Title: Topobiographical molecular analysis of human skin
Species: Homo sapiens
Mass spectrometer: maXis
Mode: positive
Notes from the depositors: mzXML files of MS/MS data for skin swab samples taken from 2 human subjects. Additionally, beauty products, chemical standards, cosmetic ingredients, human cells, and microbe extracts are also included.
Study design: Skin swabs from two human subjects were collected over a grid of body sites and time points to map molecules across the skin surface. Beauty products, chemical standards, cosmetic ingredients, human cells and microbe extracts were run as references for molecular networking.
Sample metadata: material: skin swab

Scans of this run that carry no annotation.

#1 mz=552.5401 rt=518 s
	550.421,78
	537.468,70
	536.459,477
	535.455,1000
	491.430,107
	385.366,78
	342.358,68
	341.340,68
	283.173,261
	214.160,95
	195.121,97
	177.111,165
	141.164,68
	133.087,62

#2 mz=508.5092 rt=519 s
	494.443,34
	493.436,48
	492.430,324
	491.430,1000
	448.403,31
	385.365,34
	342.343,43
	341.339,35
	240.152,34
	239.148,196
	221.137,46
	197.223,31
	177.111,93
	133.085,131

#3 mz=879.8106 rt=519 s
	876.610,90
	580.396,76
	577.850,78
	534.384,93
	469.360,224
	453.363,108
	452.356,288
	451.353,1000
	365.135,154
	311.278,116
	309.271,134
	252.153,78
	227.138,90
	119.092,81

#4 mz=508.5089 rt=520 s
	506.382,45
	505.414,47
	494.443,45
	493.437,196
	492.434,285
	491.431,1000
	447.398,67
	385.366,66
	341.342,90
	239.150,380
	209.121,56
	178.114,59
	177.111,135
	133.087,90

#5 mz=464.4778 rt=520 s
	450.398,32
	449.413,48
	448.405,240
	447.404,1000
	342.340,31
	341.346,38
	255.269,24
	253.289,40
	199.152,21
	195.121,345
	177.111,62
	155.184,25
	133.085,115

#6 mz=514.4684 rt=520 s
	481.313,695
	477.384,972
	476.368,611
	447.380,667
	377.197,611
	283.267,639
	241.156,667
	209.111,1000
	197.137,806
	193.129,695
	191.114,667
	173.076,667
	167.107,611
	145.048,667

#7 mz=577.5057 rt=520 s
	575.422,263
	571.915,319
	571.410,493
	569.937,380
	569.434,666
	568.930,1000
	365.132,296
	250.190,178
	243.173,216
	231.192,300
	175.131,192
	173.153,338
	117.091,207
	115.111,296

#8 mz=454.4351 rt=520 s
	437.382,389
	436.379,1000
	436.326,90
	421.371,81
	406.374,165
	196.133,78
	183.135,73
	179.106,185
	155.104,101
	146.072,78
	141.114,84
	128.118,76
	111.045,106
	109.143,78

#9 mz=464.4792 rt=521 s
	449.411,63
	448.407,318
	447.405,1000
	385.370,25
	341.343,28
	337.103,26
	313.306,26
	253.292,39
	196.123,39
	195.123,290
	177.111,93
	169.192,25
	141.161,30
	133.085,97

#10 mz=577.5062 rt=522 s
	571.912,211
	571.411,405
	569.937,319
	569.436,693
	568.934,1000
	337.105,127
	327.759,120
	298.741,126
	269.719,138
	233.174,121
	231.195,184
	173.154,414
	117.092,126
	115.112,133

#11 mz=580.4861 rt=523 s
	578.952,144
	578.452,474
	577.948,905
	577.446,1000
	571.913,220
	571.412,247
	569.936,171
	569.436,493
	568.934,396
	298.739,127
	269.719,190
	231.196,139
	173.153,388
	115.112,217

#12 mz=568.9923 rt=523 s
	347.282,166
	327.760,190
	301.216,143
	298.740,335
	289.236,234
	270.222,168
	269.718,380
	233.177,276
	231.196,446
	214.155,161
	175.134,181
	174.158,196
	173.154,1000
	115.110,364

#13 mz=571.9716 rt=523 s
	569.934,296
	569.436,643
	568.937,722
	365.137,219
	337.104,350
	301.218,175
	269.719,288
	243.177,198
	233.177,170
	232.198,180
	231.198,278
	173.154,1000
	117.090,213
	115.111,239

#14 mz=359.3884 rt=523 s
	357.177,45
	307.721,41
	295.189,37
	254.201,30
	245.022,33
	221.116,37
	178.975,45
	165.083,33
	164.080,138
	163.075,1000
	106.039,78
	105.033,410

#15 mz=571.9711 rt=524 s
	569.939,354
	569.432,549
	568.935,516
	552.498,428
	298.741,263
	272.197,354
	270.221,354
	269.719,308
	261.110,289
	231.197,568
	214.151,383
	173.153,1000
	117.093,305
	115.111,438

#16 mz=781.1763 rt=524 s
	779.526,396
	778.687,597
	778.589,225
	465.366,597
	429.283,260
	366.142,402
	365.137,1000
	337.106,402
	233.175,237
	231.195,355
	175.133,444
	173.152,255
	117.087,231
	115.111,934

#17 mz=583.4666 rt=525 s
	581.429,233
	580.929,992
	580.425,1000
	579.926,648
	572.921,85
	572.418,107
	571.916,138
	571.411,135
	301.719,78
	301.216,70
	293.213,86
	243.174,90
	175.133,64
	173.118,75

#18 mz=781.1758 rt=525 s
	779.535,410
	778.674,416
	772.569,313
	465.367,518
	366.137,325
	365.134,1000
	338.105,301
	337.106,831
	329.224,247
	283.259,627
	173.153,789
	117.091,241
	115.111,241
	115.075,247

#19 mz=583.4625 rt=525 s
	581.425,311
	580.925,723
	580.425,1000
	579.924,579
	572.916,87
	572.411,176
	571.914,196
	571.407,140
	295.225,74
	272.199,53
	243.177,89
	173.153,75
	155.106,79
	115.113,79

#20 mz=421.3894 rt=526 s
	403.337,267
	325.258,190
	218.159,318
	217.158,1000
	215.187,144
	202.140,236
	191.211,144
	191.182,185
	175.144,195
	160.083,144
	149.022,287
	133.078,133
	119.084,205
	93.068,138

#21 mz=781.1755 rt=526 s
	779.553,247
	778.680,544
	774.565,172
	465.371,251
	367.139,181
	365.135,1000
	337.098,302
	284.266,228
	283.266,358
	231.194,228
	175.134,195
	173.154,274
	117.089,530
	115.113,325

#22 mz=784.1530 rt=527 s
	782.596,114
	782.086,308
	781.589,1000
	781.094,776
	780.591,512
	366.140,191
	365.137,574
	255.162,79
	231.196,83
	175.134,129
	174.151,85
	173.153,210
	117.090,110
	115.114,127

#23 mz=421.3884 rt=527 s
	403.335,147
	231.170,112
	218.163,168
	217.196,104
	217.157,1000
	207.176,102
	203.177,112
	173.130,155
	161.131,102
	149.022,417
	133.103,118
	127.149,104
	121.106,150
	121.029,123

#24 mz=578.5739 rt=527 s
	561.504,236
	560.501,1000
	396.349,311
	301.219,210
	289.235,344
	260.237,270
	243.177,236
	233.175,307
	231.192,682
	214.155,506
	185.135,281
	175.131,214
	173.153,978
	115.112,333

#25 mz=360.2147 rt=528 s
	164.079,141
	163.076,1000
	139.104,22
	135.047,22
	106.037,23
	105.034,373

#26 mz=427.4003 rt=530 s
	425.375,120
	412.351,58
	411.347,61
	410.348,332
	409.346,1000
	407.344,58
	391.336,69
	269.189,101
	229.196,59
	177.162,92
	173.098,72
	137.132,59
	127.109,61
	109.102,59

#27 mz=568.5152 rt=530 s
	296.195,289
	295.190,1000
	278.181,106
	277.180,428
	213.109,293
	195.100,257
	184.102,106
	183.101,302
	178.122,87
	177.112,87
	167.108,138
	125.096,116
	119.094,90
	93.070,135

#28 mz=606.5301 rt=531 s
	604.509,304
	604.419,464
	601.425,256
	600.425,448
	598.949,344
	598.456,1000
	597.953,640
	365.132,560
	333.172,304
	261.105,360
	185.137,312
	175.132,280
	173.157,344
	117.090,328

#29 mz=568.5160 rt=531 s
	485.379,72
	296.191,264
	295.189,1000
	279.199,148
	278.184,121
	277.181,464
	223.133,107
	213.114,97
	195.103,183
	183.102,237
	169.091,65
	139.110,116
	133.101,81
	109.068,67

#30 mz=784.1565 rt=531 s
	782.595,182
	782.099,224
	781.597,699
	781.094,1000
	780.667,62
	780.591,594
	471.306,89
	366.139,65
	365.136,383
	337.102,87
	255.232,65
	231.196,84
	173.152,150
	115.111,152

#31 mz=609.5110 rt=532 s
	607.971,218
	607.470,707
	606.969,1000
	606.468,569
	600.928,117
	600.430,229
	598.955,153
	598.456,422
	597.954,256
	424.364,241
	423.362,498
	289.242,155
	173.153,179
	115.110,98

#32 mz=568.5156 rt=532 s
	564.899,97
	296.193,122
	295.190,1000
	293.174,108
	277.180,222
	275.186,100
	259.170,131
	239.095,83
	195.100,125
	167.104,103
	149.134,83
	125.096,151
	125.059,128
	112.047,80

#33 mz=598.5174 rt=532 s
	596.494,784
	563.457,256
	487.320,304
	330.253,288
	317.168,688
	272.698,248
	272.198,640
	270.224,248
	269.722,328
	231.201,432
	214.149,488
	173.152,1000
	117.092,368
	115.109,456

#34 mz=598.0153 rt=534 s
	330.243,380
	327.760,371
	317.170,489
	298.737,712
	289.239,297
	272.193,371
	270.219,350
	269.723,363
	243.175,284
	233.176,306
	231.197,607
	173.153,1000
	117.090,433
	115.112,358

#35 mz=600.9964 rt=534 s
	599.438,518
	598.951,530
	598.456,1000
	597.956,891
	365.138,385
	347.278,312
	317.177,498
	298.741,348
	270.226,312
	269.717,648
	214.155,409
	173.152,1000
	117.093,441
	115.111,466

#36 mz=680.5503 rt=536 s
	664.453,477
	663.452,763
	607.392,140
	495.265,229
	440.205,195
	439.201,589
	384.146,195
	383.141,577
	366.139,421
	365.136,1000
	338.107,192
	337.105,568
	328.084,127
	327.079,230

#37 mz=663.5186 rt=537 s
	661.473,259
	609.413,211
	607.391,916
	551.334,301
	440.212,253
	439.203,524
	384.146,229
	383.140,1000
	357.781,169
	328.082,337
	327.076,428
	307.109,211
	251.048,368
	115.109,175

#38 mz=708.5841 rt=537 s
	665.460,117
	664.455,400
	663.453,523
	495.258,252
	440.210,161
	439.205,475
	384.143,132
	383.141,317
	368.145,82
	366.142,285
	365.136,1000
	328.079,91
	327.080,213
	251.049,122

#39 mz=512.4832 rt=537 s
	212.136,87
	211.132,1000
	194.127,34
	193.122,234
	175.111,111
	133.102,47
	131.085,41
	129.055,50
	125.059,39
	119.084,46
	113.060,76
	105.070,43
	101.059,53
	99.043,43

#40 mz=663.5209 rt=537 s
	661.453,400
	660.621,164
	608.394,549
	607.388,631
	552.327,205
	551.333,236
	495.266,200
	439.203,605
	384.142,205
	383.141,805
	365.133,164
	328.084,323
	327.076,1000
	251.047,467

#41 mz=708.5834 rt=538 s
	665.460,113
	664.454,236
	663.451,642
	607.392,131
	496.266,96
	495.266,146
	440.208,281
	439.203,404
	383.139,437
	366.135,562
	365.135,1000
	327.081,290
	307.113,96
	251.046,100

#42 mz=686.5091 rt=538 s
	684.479,667
	683.569,928
	665.452,738
	517.372,714
	497.269,834
	328.084,1000
	321.242,690
	308.115,786
	301.237,738
	300.281,643
	264.178,619
	253.213,786
	177.112,643
	168.077,690

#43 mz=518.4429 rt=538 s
	512.864,342
	498.396,316
	321.182,329
	313.274,278
	282.218,291
	281.143,278
	235.131,291
	234.116,418
	233.115,1000
	209.114,291
	171.135,291
	117.093,329
	107.084,291
	78.949,278

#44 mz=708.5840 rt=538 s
	708.582,103
	664.458,206
	663.454,476
	607.391,99
	496.268,107
	495.262,170
	439.201,392
	384.142,65
	383.139,289
	367.141,86
	366.138,199
	365.135,1000
	327.081,126
	269.252,57

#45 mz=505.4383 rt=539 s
	503.337,906
	372.246,687
	364.238,656
	317.324,781
	314.796,625
	299.173,781
	298.049,687
	296.243,625
	249.182,813
	213.176,656
	159.114,813
	155.101,656
	127.117,1000
	121.099,906

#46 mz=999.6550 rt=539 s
	996.677,56
	891.134,40
	688.452,47
	686.444,61
	685.436,127
	659.497,40
	505.385,42
	417.223,47
	365.153,43
	339.120,57
	338.107,191
	337.105,1000
	335.171,38
	74.940,40

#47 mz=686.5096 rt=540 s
	683.668,473
	683.590,564
	683.200,509
	667.484,800
	666.438,509
	665.479,1000
	611.930,473
	274.189,564
	251.056,455
	215.170,709
	157.123,637
	145.117,455
	122.105,455
	95.087,473

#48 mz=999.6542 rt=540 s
	690.354,56
	687.447,63
	686.440,151
	685.443,344
	663.464,63
	497.265,56
	339.105,83
	338.109,280
	337.202,53
	337.106,1000
	195.152,61
	163.106,68
	139.116,51
	135.116,56

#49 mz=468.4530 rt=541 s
	452.385,69
	451.375,170
	435.386,98
	299.940,79
	196.142,206
	195.138,1000
	178.129,120
	177.126,600
	175.023,118
	169.131,81
	149.098,66
	135.119,111
	121.064,84
	91.056,86

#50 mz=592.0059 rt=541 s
	590.501,484
	589.443,558
	588.529,442
	573.471,484
	427.304,347
	324.295,442
	323.296,379
	307.186,1000
	275.181,316
	259.090,316
	174.153,421
	141.118,295
	117.094,274
	115.114,295

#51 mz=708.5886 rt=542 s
	706.624,81
	705.530,80
	664.452,211
	663.455,207
	496.268,60
	495.266,109
	440.214,58
	439.202,109
	383.139,132
	366.139,349
	365.135,1000
	327.079,112
	251.049,61
	175.129,58

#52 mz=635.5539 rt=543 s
	633.536,547
	633.480,705
	632.583,579
	629.958,339
	627.979,634
	627.478,880
	626.977,1000
	284.267,284
	283.262,579
	233.177,268
	231.192,295
	175.133,426
	173.153,470
	115.111,295

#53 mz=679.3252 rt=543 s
	677.607,49
	676.611,59
	664.453,138
	663.452,270
	496.269,55
	495.264,83
	439.201,176
	383.139,149
	366.138,200
	365.136,1000
	338.109,88
	337.104,429
	327.076,81
	283.260,47

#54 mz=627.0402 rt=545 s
	625.454,367
	624.503,255
	619.119,234
	423.360,319
	301.219,282
	299.238,431
	298.740,569
	270.219,250
	269.722,564
	251.185,223
	231.197,532
	193.134,245
	173.152,1000
	115.112,723

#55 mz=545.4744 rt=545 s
	543.409,415
	513.403,377
	359.283,396
	337.102,509
	307.152,396
	299.215,415
	293.213,415
	283.266,735
	261.142,1000
	239.202,396
	221.154,434
	215.178,415
	151.072,415
	111.081,415

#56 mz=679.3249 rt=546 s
	677.494,53
	676.603,70
	664.451,71
	663.447,90
	640.450,67
	383.138,81
	366.139,199
	365.136,1000
	339.110,52
	338.107,123
	337.105,558
	283.265,64
	251.044,52
	125.062,45

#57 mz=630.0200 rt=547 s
	628.477,293
	627.976,704
	627.475,1000
	626.975,516
	283.264,389
	272.195,327
	269.719,321
	243.176,327
	233.175,250
	231.194,352
	175.132,219
	173.154,951
	117.091,494
	115.109,491

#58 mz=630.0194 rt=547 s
	628.483,221
	627.974,348
	627.478,946
	626.975,615
	411.362,174
	327.759,158
	298.739,249
	289.235,173
	272.198,303
	269.719,247
	233.173,274
	231.194,325
	173.153,1000
	115.111,280

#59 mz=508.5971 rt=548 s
	506.391,511
	505.742,600
	505.425,578
	472.455,600
	439.396,533
	337.107,689
	312.335,533
	298.324,555
	284.291,800
	256.261,978
	209.118,733
	137.134,1000
	121.072,511
	99.046,622

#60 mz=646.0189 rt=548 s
	644.480,968
	644.147,785
	643.491,634
	642.458,624
	609.516,301
	583.840,301
	412.357,344
	411.361,753
	337.107,1000
	309.281,710
	293.210,366
	233.073,699
	231.196,398
	115.111,419
